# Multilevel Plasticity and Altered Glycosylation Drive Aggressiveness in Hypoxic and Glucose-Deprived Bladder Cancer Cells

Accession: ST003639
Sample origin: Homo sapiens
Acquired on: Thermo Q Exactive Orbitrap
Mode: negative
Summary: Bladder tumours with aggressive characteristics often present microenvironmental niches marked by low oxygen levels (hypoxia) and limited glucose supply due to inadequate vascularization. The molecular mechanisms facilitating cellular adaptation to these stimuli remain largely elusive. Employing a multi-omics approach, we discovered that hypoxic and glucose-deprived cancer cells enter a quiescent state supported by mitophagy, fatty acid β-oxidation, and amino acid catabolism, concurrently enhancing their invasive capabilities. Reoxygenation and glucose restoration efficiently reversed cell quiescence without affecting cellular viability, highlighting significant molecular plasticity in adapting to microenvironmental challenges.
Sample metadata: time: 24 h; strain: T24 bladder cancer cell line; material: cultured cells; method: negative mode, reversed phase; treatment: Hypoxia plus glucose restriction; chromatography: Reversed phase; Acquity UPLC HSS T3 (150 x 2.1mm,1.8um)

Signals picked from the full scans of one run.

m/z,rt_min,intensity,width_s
378.935,1.45,1.3e5,9
312.008,1.45,1.1e5,5
276.019,1.47,3.3e5,7
282.085,1.47,2.8e5,6
281.975,1.47,2.6e5,7
236.969,1.47,2.5e5,8
225.898,1.47,2.1e5,55
206.915,1.47,1.8e5,5
198.075,1.47,1.6e5,9
260.046,1.47,1.5e5,10
379.943,1.47,1.3e5,8
142.875,1.47,6.7e4,30
162.846,1.47,6.7e4,12
204.994,1.49,1.6e5,6
268.907,1.49,1.6e5,5
343.846,1.49,1.4e5,59
216.944,1.49,1.3e5,5
267.899,1.49,1.0e5,5
281.856,1.49,9.5e4,33
301.863,1.49,8.6e4,30
223.840,1.49,7.5e4,34
264.873,1.51,5.4e5,41
229.875,1.51,3.9e5,69
232.859,1.51,2.4e5,38
143.883,1.51,1.6e5,36
332.861,1.51,8.9e4,42
153.912,1.51,8.2e4,13
400.787,1.51,8.0e4,16
252.884,1.51,7.1e4,39
123.008,1.51,6.9e4,42
160.896,1.51,6.5e4,8
161.045,1.54,3.8e5,5
96.934,1.54,2.5e5,13
252.922,1.54,1.2e5,49
232.923,1.54,8.9e4,35
320.850,1.54,8.8e4,43
265.891,1.54,8.5e4,33
187.870,1.54,6.6e4,8
238.872,1.56,1.9e5,40
320.093,1.58,4.0e5,4
235.927,1.58,3.3e5,65
241.894,1.58,1.6e5,72
169.907,1.58,8.9e4,131
202.009,1.58,7.6e4,51
160.849,1.60,7.1e4,14
332.800,1.62,2.1e5,58
235.945,1.64,5.8e5,4
261.893,1.64,5.6e5,5
225.916,1.64,5.2e5,5
215.887,1.64,4.0e5,5
263.890,1.64,3.8e5,5
271.922,1.64,3.2e5,4
302.980,1.64,2.8e5,5
253.861,1.64,2.7e5,5
226.998,1.64,2.4e5,5
321.905,1.64,1.3e5,5
277.878,1.64,1.2e5,17
394.831,1.64,9.8e4,37
222.850,1.64,8.6e4,37
232.915,1.64,7.7e4,17
308.771,1.64,7.6e4,16
288.807,1.64,6.5e4,16
164.935,1.67,5.5e5,104
248.901,1.67,4.6e5,41
262.913,1.67,1.4e5,89
103.039,1.67,9.4e4,37
332.788,1.67,8.1e4,38
311.844,1.67,7.6e4,33
239.060,1.67,7.6e4,9
205.856,1.67,6.8e4,14
132.946,1.67,5.3e4,10
184.944,1.69,1.5e5,110
281.864,1.69,9.8e4,34
226.927,1.71,1.6e5,125
234.856,1.71,1.3e5,44
238.859,1.71,1.1e5,116
233.880,1.71,9.3e4,63
212.939,1.71,9.2e4,68
122.032,1.71,7.6e4,27
312.895,1.71,7.4e4,17
96.953,1.73,4.4e5,21
131.034,1.73,3.4e5,7
294.031,1.73,3.1e5,4
187.846,1.73,1.8e5,17
231.872,1.73,1.7e5,55
174.829,1.73,1.2e5,129
160.830,1.73,9.4e4,33
162.827,1.73,8.6e4,18
226.862,1.73,8.2e4,79
432.047,1.75,2.9e5,5
316.069,1.78,3.0e5,5
115.039,1.80,6.2e5,511
159.066,1.80,8.0e4,10
306.774,1.80,7.3e4,26
133.050,1.82,5.9e5,4
117.055,1.82,1.9e5,33
275.881,1.82,1.7e5,73
129.019,1.82,1.3e5,18
187.852,1.82,1.1e5,72
162.851,1.82,1.0e5,24
160.853,1.82,1.0e5,30
135.946,1.82,7.8e4,8
244.914,1.82,7.2e4,27
308.771,1.82,6.5e4,5
96.964,1.84,4.5e5,17
179.936,1.84,4.4e5,103
234.917,1.84,3.4e5,94
313.814,1.84,2.5e5,39
342.816,1.84,1.9e5,89
214.892,1.84,1.6e5,40
163.941,1.84,1.3e5,82
325.847,1.84,1.0e5,73
289.797,1.84,8.2e4,22
305.862,1.84,7.8e4,9
217.878,1.84,7.3e4,12
120.898,1.84,7.1e4,42
376.814,1.84,5.5e4,10
326.844,1.86,5.9e5,30
243.909,1.86,2.3e5,85
341.819,1.86,1.5e5,67
294.894,1.86,1.1e5,83
274.876,1.86,8.5e4,17
294.886,1.86,7.8e4,8
198.936,1.86,7.6e4,52
239.915,1.86,7.0e4,8
358.811,1.86,7.0e4,22
279.862,1.86,6.4e4,9
342.846,1.86,6.1e4,10
308.900,1.86,6.1e4,9
310.866,1.86,5.8e4,14
96.934,1.89,1.4e5,17
343.834,1.89,1.0e5,17
181.900,1.89,7.6e4,24
189.845,1.89,7.4e4,10
183.848,1.89,6.2e4,13
137.035,1.89,6.2e4,18
302.871,1.91,2.5e5,86
316.815,1.91,1.8e5,125
286.898,1.91,1.6e5,98
205.936,1.91,1.5e5,68
330.816,1.91,1.1e5,72
262.860,1.91,1.0e5,12
295.906,1.91,7.3e4,54
213.875,1.93,3.7e5,101
310.872,1.93,1.9e5,64
285.910,1.93,1.2e5,124
136.932,1.93,8.1e4,35
214.865,1.93,7.4e4,10
259.934,1.93,7.0e4,12
208.098,1.93,5.8e4,9
224.921,1.95,2.2e5,92
201.924,1.95,1.1e5,93
208.917,1.95,1.0e5,107
187.930,1.95,7.5e4,100
214.869,1.95,6.8e4,14
96.965,1.97,3.9e5,18
246.966,1.97,2.4e5,54
218.971,1.97,1.9e5,80
304.019,1.99,6.3e5,4
317.983,1.99,6.0e5,4
91.003,1.99,5.7e5,348
379.954,1.99,5.6e5,5
342.967,1.99,5.3e5,5
268.018,1.99,4.8e5,4
312.014,1.99,4.4e5,5
255.992,1.99,3.9e5,4
317.963,1.99,3.3e5,5
473.922,1.99,2.8e5,5
283.012,1.99,2.6e5,4
319.960,1.99,2.6e5,4
341.969,1.99,2.5e5,4
344.982,1.99,2.3e5,5
411.952,1.99,2.1e5,5
365.964,1.99,1.9e5,5
395.925,1.99,1.7e5,5
250.047,1.99,1.3e5,5
113.988,1.99,9.6e4,63
75.008,1.99,6.8e4,20
169.874,1.99,6.0e4,13
134.987,2.02,4.4e5,203
179.922,2.02,8.1e4,10
187.061,2.02,7.5e4,12
162.982,2.02,7.4e4,6
96.954,2.04,3.8e5,25
178.992,2.04,2.4e5,25
178.986,2.04,1.4e5,34
240.856,2.04,8.6e4,55
99.008,2.06,8.0e4,56
129.055,2.08,6.1e5,419
187.847,2.08,1.8e5,13
214.862,2.08,1.6e5,27
174.943,2.08,1.4e5,14
187.877,2.08,1.2e5,30
189.843,2.08,1.1e5,33
190.914,2.08,8.5e4,9
189.874,2.08,8.0e4,8
146.928,2.08,7.9e4,9
291.885,2.12,2.7e5,144
267.911,2.12,1.4e5,77
214.899,2.12,1.4e5,29
